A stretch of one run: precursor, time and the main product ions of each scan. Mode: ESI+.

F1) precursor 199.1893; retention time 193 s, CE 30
74.0967 : 8; 199.1895 : 999

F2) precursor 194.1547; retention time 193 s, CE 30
98.0603 : 11; 135.0446 : 35; 194.1547 : 999

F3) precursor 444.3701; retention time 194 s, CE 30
100.8965 : 137; 147.1000 : 174; 196.9674 : 999; 304.1587 : 245; 304.1958 : 205

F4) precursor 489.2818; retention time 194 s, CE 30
90.9769 : 220; 421.2939 : 999

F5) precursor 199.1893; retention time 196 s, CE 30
74.0965 : 9; 83.0859 : 7; 199.1895 : 999

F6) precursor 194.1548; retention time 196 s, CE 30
135.0446 : 45; 194.1547 : 999

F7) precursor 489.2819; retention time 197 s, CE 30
72.0480 : 26; 90.9771 : 243; 177.2089 : 29; 214.0242 : 25; 421.2935 : 999

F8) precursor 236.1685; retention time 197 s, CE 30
95.0493 : 22; 104.0710 : 999; 105.0738 : 26; 133.1047 : 118; 135.0839 : 111; 141.0007 : 100; 143.0891 : 35; 171.1205 : 168; 219.0486 : 323; 236.1687 : 461

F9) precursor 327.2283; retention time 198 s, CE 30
88.1119 : 5; 98.9845 : 13; 174.9945 : 6; 301.2535 : 5; 327.2281 : 999

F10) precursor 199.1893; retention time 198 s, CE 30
74.0966 : 10; 83.0856 : 6; 199.1894 : 999

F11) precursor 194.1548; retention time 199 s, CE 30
98.0602 : 8; 104.0709 : 8; 135.0445 : 54; 194.1546 : 999

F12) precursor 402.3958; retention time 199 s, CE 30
96.1273 : 826; 127.1110 : 999; 182.9561 : 850; 260.1286 : 939

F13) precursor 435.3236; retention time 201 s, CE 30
74.3966 : 416; 83.8300 : 478; 90.9772 : 499; 94.5904 : 435; 200.4033 : 999; 304.1781 : 419; 305.7974 : 450

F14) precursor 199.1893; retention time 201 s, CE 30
74.0966 : 10; 199.1894 : 999

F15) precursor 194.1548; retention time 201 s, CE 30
98.0602 : 10; 135.0447 : 43; 194.1547 : 999

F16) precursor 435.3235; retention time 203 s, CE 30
83.0059 : 772; 90.9764 : 999; 181.9139 : 855

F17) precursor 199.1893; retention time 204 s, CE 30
74.0966 : 9; 100.0760 : 6; 199.1895 : 999

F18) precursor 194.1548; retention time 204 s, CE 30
98.0603 : 10; 135.0446 : 38; 194.1547 : 999

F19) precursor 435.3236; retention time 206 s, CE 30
72.9623 : 782; 81.8789 : 769; 262.1979 : 801; 277.2797 : 714; 318.6550 : 802; 403.8540 : 999

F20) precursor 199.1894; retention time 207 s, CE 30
74.0967 : 11; 199.1895 : 999

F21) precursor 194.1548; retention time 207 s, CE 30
98.0602 : 10; 135.0444 : 40; 194.1547 : 999

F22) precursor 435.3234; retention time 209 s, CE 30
90.9770 : 298; 117.6402 : 218; 119.8017 : 176; 197.5771 : 999; 407.3459 : 213; 409.7975 : 211

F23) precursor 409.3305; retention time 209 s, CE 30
79.0799 : 27; 82.9801 : 27; 95.0367 : 24; 119.0585 : 24; 136.9296 : 23; 208.9152 : 25; 374.2153 : 28; 409.3305 : 999

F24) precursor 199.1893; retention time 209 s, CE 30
74.0967 : 10; 100.0759 : 8; 199.1895 : 999

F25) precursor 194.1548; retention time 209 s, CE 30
98.0603 : 7; 135.0446 : 42; 194.1547 : 999

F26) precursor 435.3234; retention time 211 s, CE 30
98.9225 : 546; 132.0615 : 652; 149.0241 : 999; 202.1544 : 831

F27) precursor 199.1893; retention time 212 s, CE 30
74.0966 : 9; 199.1894 : 999

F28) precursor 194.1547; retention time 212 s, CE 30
98.0603 : 8; 135.0444 : 40; 194.1547 : 999

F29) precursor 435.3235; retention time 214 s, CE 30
75.3552 : 580; 90.9771 : 999; 125.0355 : 673; 203.3495 : 830; 359.8228 : 707

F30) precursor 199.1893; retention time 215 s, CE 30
74.0967 : 9; 83.0858 : 7; 199.1895 : 999

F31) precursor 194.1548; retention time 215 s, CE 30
98.0603 : 11; 135.0448 : 42; 194.1547 : 999

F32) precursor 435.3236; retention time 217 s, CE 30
136.0617 : 900; 263.7874 : 965; 414.6875 : 999; 431.7732 : 930

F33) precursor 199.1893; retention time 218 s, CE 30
74.0967 : 11; 100.0762 : 8; 199.1894 : 999

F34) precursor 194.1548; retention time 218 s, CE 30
98.0601 : 9; 135.0448 : 43; 194.1546 : 999

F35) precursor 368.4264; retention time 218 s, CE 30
92.1025 : 7; 368.4266 : 999

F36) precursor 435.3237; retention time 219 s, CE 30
82.3615 : 789; 84.2911 : 826; 123.3247 : 847; 153.4616 : 721; 201.0800 : 999; 320.3296 : 724

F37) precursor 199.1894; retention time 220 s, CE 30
74.0965 : 10; 83.0859 : 6; 199.1894 : 999

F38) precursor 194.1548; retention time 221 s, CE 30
98.0604 : 10; 135.0444 : 44; 194.1547 : 999

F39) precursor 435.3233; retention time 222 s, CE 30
201.0738 : 999; 220.9336 : 913; 252.8461 : 987; 396.1449 : 750

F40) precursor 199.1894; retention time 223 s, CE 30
74.0966 : 10; 83.0857 : 7; 199.1894 : 999

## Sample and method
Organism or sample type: Homo sapiens
Instrument: Thermo Q Exactive Plus Orbitrap
Study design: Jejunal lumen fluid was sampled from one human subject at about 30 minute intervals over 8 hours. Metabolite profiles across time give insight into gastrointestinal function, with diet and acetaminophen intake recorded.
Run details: material: jejunum lumen supernatant; time: time point 20; method: CSH, positive mode; factor: Time point 20
Project: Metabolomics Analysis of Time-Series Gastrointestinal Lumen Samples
